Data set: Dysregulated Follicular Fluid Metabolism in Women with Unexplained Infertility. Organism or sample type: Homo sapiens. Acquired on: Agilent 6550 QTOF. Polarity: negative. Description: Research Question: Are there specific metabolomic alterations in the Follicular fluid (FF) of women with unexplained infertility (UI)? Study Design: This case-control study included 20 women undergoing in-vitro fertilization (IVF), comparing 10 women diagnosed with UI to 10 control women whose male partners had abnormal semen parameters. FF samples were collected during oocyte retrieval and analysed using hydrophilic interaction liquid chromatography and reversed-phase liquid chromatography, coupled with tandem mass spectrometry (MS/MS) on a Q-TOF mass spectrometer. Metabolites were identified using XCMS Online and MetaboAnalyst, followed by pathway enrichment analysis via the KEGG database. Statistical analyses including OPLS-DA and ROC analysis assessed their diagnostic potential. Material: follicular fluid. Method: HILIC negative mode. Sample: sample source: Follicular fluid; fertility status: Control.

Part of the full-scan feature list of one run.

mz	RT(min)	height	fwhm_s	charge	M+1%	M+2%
187.8738	19.72	8.9e2	9	-	-	-
170.8926	19.74	7.5e2	33	-	-	-
138.9175	19.74	6.1e2	28	-	-	-
328.0582	19.74	4.9e2	21	-	-	-
230.8449	19.74	3.2e2	8	-	-	-
217.8650	19.75	6.8e2	16	-	-	-
453.0751	19.75	4.8e2	30	-	-	-
317.8300	19.75	4.5e2	24	-	-	-
310.8811	19.75	3.7e2	14	-	-	-
172.9588	19.75	3.3e2	4	-	-	-
134.8935	19.77	5.7e2	29	-	-	-
137.0231	19.77	5.7e2	10	-	-	-
343.0703	19.79	4.3e2	32	-	-	-
116.9250	19.80	6.4e2	22	-	-	-
262.7837	19.80	4.4e2	26	-	-	-
222.8428	19.82	5.9e2	54	-	-	-
182.9545	19.84	6.7e2	29	-	-	-
365.0516	19.84	5.7e2	57	-	-	-
365.0182	19.84	4.3e2	12	-	-	-
186.8671	19.84	4.1e2	13	-	-	-
228.9597	19.84	4.0e2	15	-	-	-
632.0420	19.84	3.9e2	20	-	-	-
188.8600	19.85	5.4e2	72	-	-	-
146.0254	19.85	2.8e2	9	-	-	-
170.9875	19.89	4.1e2	11	-	-	-
217.8592	19.91	7.6e2	11	-	-	-
339.0154	19.91	4.2e2	15	-	-	-
220.9271	19.91	3.2e2	9	-	-	-
425.6678	19.93	2.9e2	8	-	-	-
143.8862	19.94	8.8e2	69	-	-	-
129.8654	19.94	3.5e2	11	-	-	-
210.9506	19.96	5.8e2	9	-	-	-
267.8487	19.96	5.4e2	23	-	-	-
363.0057	19.96	4.5e2	19	-	-	-
166.9234	19.98	8.3e2	48	-	-	-
185.8786	19.98	4.4e2	13	-	-	-
225.8961	19.98	3.6e2	16	-	-	-
304.0562	19.99	7.7e2	9	-	-	-
315.8319	19.99	5.3e2	31	-	-	-
124.9907	19.99	3.7e2	12	-	-	-
156.9551	20.01	3.3e2	17	-	-	-
255.2331	20.03	5.7e2	10	-	-	-
185.8748	20.03	4.9e2	9	-	-	-
158.9778	20.04	5.5e2	24	-	-	-
229.8738	20.04	5.5e2	19	-	-	-
182.9885	20.08	3.8e2	9	-	-	-
304.0521	20.10	6.9e2	12	-	-	-
181.8957	20.10	4.1e2	9	-	-	-
132.8839	20.11	8.5e2	17	-	-	-
310.8815	20.11	3.6e2	13	-	-	-
171.0135	20.11	3.1e2	12	-	-	-
268.8023	20.13	3.7e2	8	-	-	-
150.9819	20.13	3.6e2	8	-	-	-
264.7810	20.13	3.5e2	8	-	-	-
121.0286	20.16	4.0e2	15	-	-	-
186.8725	20.18	5.8e2	30	-	-	-
200.9192	20.18	4.8e2	14	-	-	-
146.0247	20.18	3.3e2	7	-	-	-
247.0978	20.20	9.7e2	91	-	-	-
256.9538	20.20	6.2e2	10	-	-	-
189.8695	20.20	5.6e2	19	-	-	-
315.8273	20.20	5.1e2	8	-	-	-
185.8801	20.20	4.0e2	11	-	-	-
217.8613	20.21	6.5e2	9	-	-	-
127.0029	20.21	4.2e2	16	-	-	-
249.0384	20.21	3.7e2	11	-	-	-
134.8929	20.23	5.6e2	34	-	-	-
111.0083	20.25	5.2e2	42	-	-	-
154.9729	20.28	3.9e2	9	-	-	-
131.8887	20.28	3.9e2	10	-	-	-
130.0658	20.30	4.1e2	17	-	-	-
181.8377	20.33	6.7e2	81	-	-	-
264.7818	20.33	3.6e2	5	-	-	-
116.9238	20.35	6.6e2	11	-	-	-
158.8921	20.35	6.3e2	207	-	-	-
171.0204	20.35	5.0e2	26	-	-	-
185.8775	20.35	4.9e2	29	-	-	-
129.8674	20.35	3.4e2	7	-	-	-
120.9372	20.37	4.0e2	9	-	-	-
207.9305	20.38	6.9e2	25	-	-	-
170.8926	20.40	6.2e2	44	-	-	-
267.8490	20.40	4.2e2	7	-	-	-
220.9262	20.40	2.8e2	5	-	-	-
202.7985	20.42	7.1e2	7	-	-	-
130.9654	20.42	5.9e2	18	-	-	-
281.0682	20.42	5.2e2	24	-	-	-
121.0291	20.42	4.0e2	22	-	-	-
304.0556	20.43	7.6e2	22	-	-	-
204.0855	20.43	5.1e2	23	-	-	-
317.8284	20.47	4.6e2	16	-	-	-
206.9716	20.47	3.9e2	5	-	-	-
148.9494	20.49	6.2e2	4	-	-	-
453.0753	20.49	5.2e2	17	-	-	-
611.0619	20.49	5.0e2	86	-	-	-
171.0186	20.52	4.7e2	10	-	-	-
228.8512	20.54	8.1e2	61	-	-	-
632.0400	20.54	3.1e2	13	-	-	-
143.8651	20.55	7.4e2	84	-	-	-
365.0518	20.55	6.0e2	20	-	-	-
119.9137	20.55	3.6e2	22	-	-	-
228.9561	20.60	4.8e2	18	-	-	-
317.8319	20.60	4.6e2	31	-	-	-
188.8581	20.60	4.4e2	13	-	-	-
206.8691	20.62	9.4e2	125	-	-	-
255.2301	20.62	5.4e2	8	-	-	-
306.9378	20.62	3.3e2	10	-	-	-
186.9140	20.62	3.2e2	14	-	-	-
154.9735	20.64	5.8e2	10	-	-	-
150.8874	20.69	5.4e2	22	-	-	-
256.9538	20.69	5.2e2	46	-	-	-
204.0860	20.69	4.1e2	19	-	-	-
126.8810	20.69	3.3e2	11	-	-	-
208.8666	20.71	6.5e2	51	-	-	-
247.0384	20.73	8.8e2	8	-	-	-
304.0546	20.73	6.2e2	17	-	-	-
163.0040	20.73	3.8e2	14	-	-	-
206.9728	20.74	4.2e2	10	-	-	-
182.9866	20.74	3.3e2	10	-	-	-
187.8725	20.76	6.7e2	60	-	-	-
203.8428	20.76	6.3e2	23	-	-	-
127.0024	20.76	3.9e2	5	-	-	-
343.0695	20.76	3.4e2	10	-	-	-
129.8927	20.76	3.4e2	12	-	-	-
183.9119	20.76	2.7e2	15	-	-	-
314.8794	20.78	6.8e2	54	-	-	-
210.9493	20.78	5.3e2	29	-	-	-
165.8399	20.79	7.6e2	27	-	-	-
220.8432	20.79	6.1e2	16	-	-	-
208.9318	20.79	3.7e2	8	-	-	-
317.0572	20.81	7.7e2	33	-	-	-
110.9082	20.81	6.7e2	17	-	-	-
189.8689	20.81	4.2e2	27	-	-	-
283.2634	20.83	6.7e2	24	-	-	-
158.9784	20.83	6.1e2	55	-	-	-
267.8466	20.83	4.6e2	35	-	-	-
186.8705	20.83	4.0e2	12	-	-	-
204.8234	20.86	4.1e2	20	-	-	-
154.9739	20.88	5.7e2	31	-	-	-
123.9001	20.88	4.1e2	10	-	-	-
611.0621	20.90	4.3e2	21	-	-	-
363.0096	20.90	3.3e2	21	-	-	-
304.0552	20.91	7.7e2	35	-	-	-
180.9730	20.91	7.3e2	26	-	-	-
165.8411	20.93	7.1e2	12	-	-	-
146.0247	20.93	3.9e2	8	-	-	-
453.0766	20.93	3.6e2	24	-	-	-
196.9430	20.95	7.5e2	47	-	-	-
256.7680	20.95	3.6e2	13	-	-	-
247.0963	20.96	5.3e2	24	-	-	-
228.8519	20.96	5.1e2	9	-	-	-
156.9244	20.98	9.4e2	115	-	-	-
229.8743	20.98	5.6e2	27	-	-	-
172.9584	20.98	3.1e2	10	-	-	-
365.0514	21.00	6.2e2	31	-	-	-
152.8832	21.00	5.3e2	32	-	-	-
156.9538	21.00	4.2e2	12	-	-	-
225.8969	21.01	5.2e2	59	-	-	-
554.1195	21.01	4.5e2	6	-	-	-
230.8495	21.01	4.3e2	8	-	-	-
136.9134	21.05	3.6e2	10	-	-	-
140.9172	21.07	7.7e2	141	-	-	-
317.8300	21.07	5.4e2	40	-	-	-
150.8885	21.07	5.2e2	9	-	-	-
361.0097	21.07	5.1e2	18	-	-	-
196.9396	21.07	4.2e2	10	-	-	-
208.8398	21.07	4.1e2	16	-	-	-
220.8457	21.09	5.5e2	18	-	-	-
258.8178	21.09	3.1e2	8	-	-	-
180.9744	21.10	8.6e2	20	-	-	-
196.9438	21.10	6.7e2	19	-	-	-
173.8293	21.10	5.4e2	37	-	-	-
171.0186	21.10	4.2e2	10	-	-	-
230.8476	21.12	6.3e2	20	-	-	-
162.0204	21.12	5.8e2	11	-	-	-
188.8604	21.12	5.3e2	23	-	-	-
228.9596	21.12	4.9e2	9	-	-	-
204.0846	21.12	3.4e2	13	-	-	-
223.8326	21.14	8.7e2	24	-	-	-
138.9173	21.15	6.6e2	18	-	-	-
315.8335	21.17	6.7e2	48	-	-	-
152.8819	21.17	3.2e2	8	-	-	-
184.8766	21.19	9.9e2	13	-	-	-
165.8392	21.20	6.2e2	18	-	-	-
200.9207	21.20	4.9e2	31	-	-	-
247.0980	21.20	4.8e2	11	-	-	-
281.0709	21.22	6.2e2	15	-	-	-
185.8757	21.22	4.8e2	27	-	-	-
170.9889	21.22	4.1e2	26	-	-	-
138.9176	21.26	5.6e2	18	-	-	-
168.9249	21.26	4.4e2	10	-	-	-
189.8695	21.26	3.7e2	23	-	-	-
126.8789	21.26	3.4e2	18	-	-	-
180.9695	21.29	7.9e2	7	-	-	-
206.8658	21.29	5.7e2	10	-	-	-
228.9593	21.29	4.1e2	14	-	-	-
150.8866	21.31	5.9e2	74	-	-	-
305.0465	21.34	7.4e2	21	-	-	-
180.9740	21.36	8.2e2	10	-	-	-
186.8701	21.36	4.7e2	23	-	-	-
256.9538	21.36	4.3e2	12	-	-	-
206.8694	21.38	8.0e2	35	-	-	-
225.8957	21.38	5.4e2	13	-	-	-
222.8457	21.38	5.4e2	9	-	-	-
120.9375	21.38	5.0e2	12	-	-	-
170.9859	21.39	4.8e2	13	-	-	-
279.8567	21.41	5.1e2	31	-	-	-
453.0758	21.41	4.1e2	18	-	-	-
361.0089	21.45	3.0e2	15	-	-	-
165.8406	21.47	7.2e2	10	-	-	-
163.0045	21.47	4.4e2	10	-	-	-
182.9873	21.47	3.8e2	6	-	-	-
163.0009	21.48	3.7e2	12	-	-	-
177.8419	21.52	9.4e2	16	-	-	-
204.0856	21.52	4.1e2	19	-	-	-
232.9246	21.52	3.2e2	6	-	-	-
162.0185	21.53	5.3e2	13	-	-	-
249.0376	21.53	4.9e2	72	-	-	-
156.9544	21.53	4.6e2	11	-	-	-
208.8584	21.53	3.7e2	10	-	-	-
183.9130	21.53	3.4e2	7	-	-	-
143.8863	21.55	9.3e2	71	-	-	-
632.0409	21.55	3.1e2	11	-	-	-
142.0670	21.55	3.1e2	11	-	-	-
264.7806	21.55	2.9e2	7	-	-	-
202.8018	21.57	9.0e2	79	-	-	-
110.9082	21.57	6.5e2	41	-	-	-
152.9778	21.57	5.1e2	34	-	-	-
256.8225	21.57	3.3e2	9	-	-	-
168.9451	21.58	6.8e2	8	-	-	-
184.9495	21.60	8.0e2	81	-	-	-
146.9398	21.60	3.7e2	8	-	-	-
129.8675	21.60	3.2e2	10	-	-	-
142.9160	21.66	2.7e2	10	-	-	-
305.0478	21.67	7.9e2	26	-	-	-
186.8717	21.69	6.0e2	9	-	-	-
210.9498	21.69	5.8e2	37	-	-	-
190.8584	21.69	3.3e2	10	-	-	-
132.9931	21.71	7.8e2	4	-	-	-
111.0079	21.71	6.1e2	26	-	-	-
223.8333	21.72	7.6e2	13	-	-	-
217.8617	21.72	7.1e2	37	-	-	-
228.9617	21.72	5.0e2	32	-	-	-
611.0635	21.72	4.2e2	71	-	-	-
220.8471	21.74	5.6e2	34	-	-	-
158.8889	21.74	5.5e2	15	-	-	-
134.8938	21.74	4.9e2	15	-	-	-
279.8551	21.74	4.1e2	12	-	-	-
154.9741	21.76	7.6e2	30	-	-	-
120.9375	21.76	4.2e2	17	-	-	-
119.9138	21.76	4.0e2	23	-	-	-
138.9194	21.79	7.6e2	28	-	-	-
143.8656	21.79	7.3e2	19	-	-	-
222.8424	21.79	6.1e2	38	-	-	-
158.9511	21.79	4.3e2	22	-	-	-
246.9974	21.83	3.6e2	10	-	-	-
150.9469	21.85	5.1e2	9	-	-	-
188.8603	21.85	4.9e2	26	-	-	-
127.0033	21.85	4.6e2	14	-	-	-
170.9874	21.85	3.8e2	16	-	-	-
182.9873	21.85	3.5e2	12	-	-	-
165.8394	21.86	6.8e2	30	-	-	-
632.0414	21.86	3.3e2	10	-	-	-
187.8726	21.88	7.3e2	40	-	-	-
163.0030	21.88	5.8e2	40	-	-	-
312.8809	21.90	6.4e2	103	-	-	-
204.8258	21.90	3.8e2	10	-	-	-
263.8485	21.90	3.2e2	11	-	-	-
112.9049	21.91	4.2e2	11	-	-	-
203.8433	21.91	4.1e2	10	-	-	-
126.8795	21.91	3.8e2	13	-	-	-
315.8318	21.93	6.0e2	57	-	-	-
181.8972	21.93	5.7e2	74	-	-	-
249.0369	21.93	5.0e2	19	-	-	-
314.8794	21.95	6.0e2	24	-	-	-
265.8484	21.95	4.9e2	13	-	-	-
134.9889	21.96	3.4e2	10	-	-	-
138.8685	21.96	3.2e2	11	-	-	-
418.6080	21.96	2.6e2	9	-	-	-
256.8197	21.98	3.1e2	17	-	-	-
217.8656	22.02	7.4e2	9	-	-	-
254.7734	22.02	2.6e2	10	-	-	-
116.0493	22.06	8.5e2	39	-	-	-
110.9042	22.06	5.3e2	14	-	-	-
267.8469	22.07	4.5e2	17	-	-	-
112.9064	22.09	3.3e2	10	-	-	-
132.8848	22.11	9.8e2	7	-	-	-
259.8119	22.11	8.0e2	7	-	-	-
255.2317	22.11	6.7e2	91	-	-	-
200.9196	22.11	5.1e2	16	-	-	-
304.0514	22.11	2.9e2	11	-	-	-
409.5916	22.11	2.5e2	8	-	-	-
136.9179	22.14	3.3e2	8	-	-	-
182.9543	22.16	6.8e2	22	-	-	-
166.9214	22.17	9.0e2	7	-	-	-
140.9164	22.22	5.0e2	15	-	-	-
228.9610	22.22	4.9e2	12	-	-	-
130.9658	22.23	4.9e2	51	-	-	-
453.0772	22.23	3.7e2	19	-	-	-
151.9200	22.23	2.2e2	7	-	-	-
256.9555	22.25	6.3e2	46	-	-	-
183.9121	22.27	3.6e2	5	-	-	-
152.8825	22.27	3.0e2	11	-	-	-
361.0095	22.27	2.8e2	7	-	-	-
230.8473	22.28	6.2e2	13	-	-	-
222.8456	22.30	4.7e2	12	-	-	-
143.8665	22.32	8.6e2	23	-	-	-
265.8494	22.32	6.6e2	39	-	-	-
229.8735	22.32	6.3e2	65	-	-	-
182.9517	22.32	4.6e2	7	-	-	-
186.9149	22.32	3.2e2	8	-	-	-
110.9080	22.33	7.7e2	18	-	-	-
150.9474	22.33	3.9e2	11	-	-	-
217.8633	22.37	7.2e2	14	-	-	-
136.9316	22.37	3.1e2	13	-	-	-
185.8770	22.40	5.6e2	37	-	-	-
181.8971	22.40	5.2e2	29	-	-	-
111.0082	22.40	4.9e2	50	-	-	-
239.9022	22.40	3.7e2	7	-	-	-
170.9447	22.42	7.4e2	254	-	-	-
262.7840	22.42	5.0e2	23	-	-	-
134.9876	22.42	3.6e2	10	-	-	-
140.9175	22.46	7.9e2	14	-	-	-
165.8382	22.46	5.7e2	21	-	-	-
354.9902	22.46	3.8e2	13	-	-	-
246.9239	22.47	3.8e2	6	-	-	-
123.0086	22.49	3.3e2	10	-	-	-
228.8507	22.51	7.3e2	87	-	-	-
196.9096	22.51	4.3e2	9	-	-	-
189.8706	22.51	3.3e2	12	-	-	-
416.6093	22.51	3.0e2	12	-	-	-
129.8908	22.51	2.7e2	6	-	-	-
152.9780	22.52	6.4e2	40	-	-	-
249.0367	22.52	5.0e2	33	-	-	-
172.9585	22.52	4.6e2	11	-	-	-
267.8461	22.52	4.4e2	24	-	-	-
222.8421	22.52	4.2e2	18	-	-	-
136.9136	22.52	4.1e2	23	-	-	-
354.9949	22.54	7.2e2	36	-	-	-
148.9492	22.54	6.6e2	39	-	-	-
217.8587	22.54	6.3e2	16	-	-	-
176.9366	22.54	5.9e2	15	-	-	-
256.7678	22.54	5.3e2	13	-	-	-
228.9599	22.56	6.0e2	24	-	-	-
230.8496	22.57	7.3e2	17	-	-	-
305.0488	22.57	5.0e2	20	-	-	-
201.1028	22.57	4.4e2	28	-	-	-
183.9107	22.57	3.2e2	10	-	-	-
138.9185	22.61	7.0e2	46	-	-	-
176.0459	22.61	3.7e2	5	-	-	-
222.8453	22.64	5.3e2	11	-	-	-
632.0427	22.64	4.4e2	29	-	-	-
261.8481	22.64	3.6e2	8	-	-	-
190.8562	22.66	5.4e2	21	-	-	-
315.8297	22.67	6.0e2	10	-	-	-
172.8912	22.69	4.1e2	10	-	-	-
163.0041	22.69	3.9e2	16	-	-	-
112.9059	22.69	2.7e2	9	-	-	-
228.9563	22.74	5.7e2	9	-	-	-
187.8730	22.76	6.0e2	23	-	-	-
228.9617	22.79	4.7e2	9	-	-	-
170.9865	22.82	3.9e2	9	-	-	-
186.8650	22.84	5.9e2	7	-	-	-
453.0763	22.84	3.4e2	4	-	-	-
262.7834	22.84	3.0e2	18	-	-	-
